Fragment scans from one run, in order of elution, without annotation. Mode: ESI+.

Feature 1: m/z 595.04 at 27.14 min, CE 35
232.12 87
265.04 93
266.00 433
352.03 232
418.09 683
472.12 113
475.03 316
480.96 179
513.26 176
558.90 168
562.86 214
574.98 160
576.84 999
578.12 287

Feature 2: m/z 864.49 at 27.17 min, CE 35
690.40 57
708.46 549
749.91 93
802.56 94
803.52 65
804.56 428
820.51 316
827.91 73
828.60 63
844.05 62
845.28 57
845.89 163
846.55 999
847.58 71

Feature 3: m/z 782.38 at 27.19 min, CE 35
333.20 548
432.16 273
480.31 231
572.20 205
591.32 325
608.38 343
618.26 470
636.35 486
667.91 380
735.87 235
745.93 436
762.01 267
763.68 698
764.46 999

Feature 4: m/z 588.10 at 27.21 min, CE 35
288.03 186
320.06 174
323.02 267
441.94 272
453.09 328
460.37 256
473.90 417
493.92 361
497.15 208
551.84 254
555.92 189
569.30 416
570.12 999
571.11 630

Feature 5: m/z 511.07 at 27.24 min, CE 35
232.03 149
300.04 171
302.17 122
350.02 191
467.18 93
475.04 149
478.99 91
480.85 83
490.21 110
491.10 78
492.22 329
492.99 999
494.10 446
501.33 98

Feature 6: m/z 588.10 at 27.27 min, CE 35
319.97 166
323.12 186
377.09 145
442.06 169
453.07 185
460.43 162
474.05 164
493.94 301
497.16 179
551.90 201
555.98 155
568.31 151
569.93 999
571.12 466

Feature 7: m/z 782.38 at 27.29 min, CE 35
333.15 403
432.06 224
480.30 234
591.32 219
600.34 276
608.31 384
618.29 334
636.28 549
667.92 387
746.11 330
747.17 241
761.73 219
763.63 689
764.37 999

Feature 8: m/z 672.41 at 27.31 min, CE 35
255.13 153
557.84 302
583.84 122
625.94 136
627.97 216
628.58 457
635.93 373
639.78 119
640.88 114
642.35 130
644.08 114
652.02 272
653.93 999
654.93 626

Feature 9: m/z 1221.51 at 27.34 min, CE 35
925.47 226
946.76 275
952.34 204
1070.35 247
1089.47 334
1106.40 793
1107.09 246
1156.61 223
1176.47 201
1184.85 371
1186.15 266
1202.80 999
1203.64 476
1204.54 726

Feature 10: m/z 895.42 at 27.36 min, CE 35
780.86 255
791.50 411
821.09 112
835.36 143
848.76 125
850.17 117
851.41 999
859.01 183
864.15 113
865.31 100
874.94 95
876.13 134
876.79 574
877.62 392

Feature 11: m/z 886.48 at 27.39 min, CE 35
513.48 143
771.87 309
826.61 137
828.01 99
840.86 128
842.07 307
842.68 999
849.87 235
850.68 124
855.88 97
866.06 271
867.03 113
867.80 642
868.78 345

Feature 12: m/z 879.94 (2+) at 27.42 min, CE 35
430.27 55
589.17 55
758.10 70
766.17 41
767.14 999
861.27 106
862.17 54
954.50 77
1053.50 79
1152.58 81
1329.62 57

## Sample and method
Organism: Homo sapiens
Acquired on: Thermo LTQ XL
Study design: In-gel proteomic characterization of pooled exercise-induced sweat to deepen coverage of the sweat protein content. Pooled sweat was separated on two SDS-PAGE gels with different loading (peptide-based vs protein-based), and gel slices were analysed.
Sample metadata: treatment: exercise on treadmill; fraction: gel slice 4; material: sweat; method: gel loaded with 175ug_Peptide
Data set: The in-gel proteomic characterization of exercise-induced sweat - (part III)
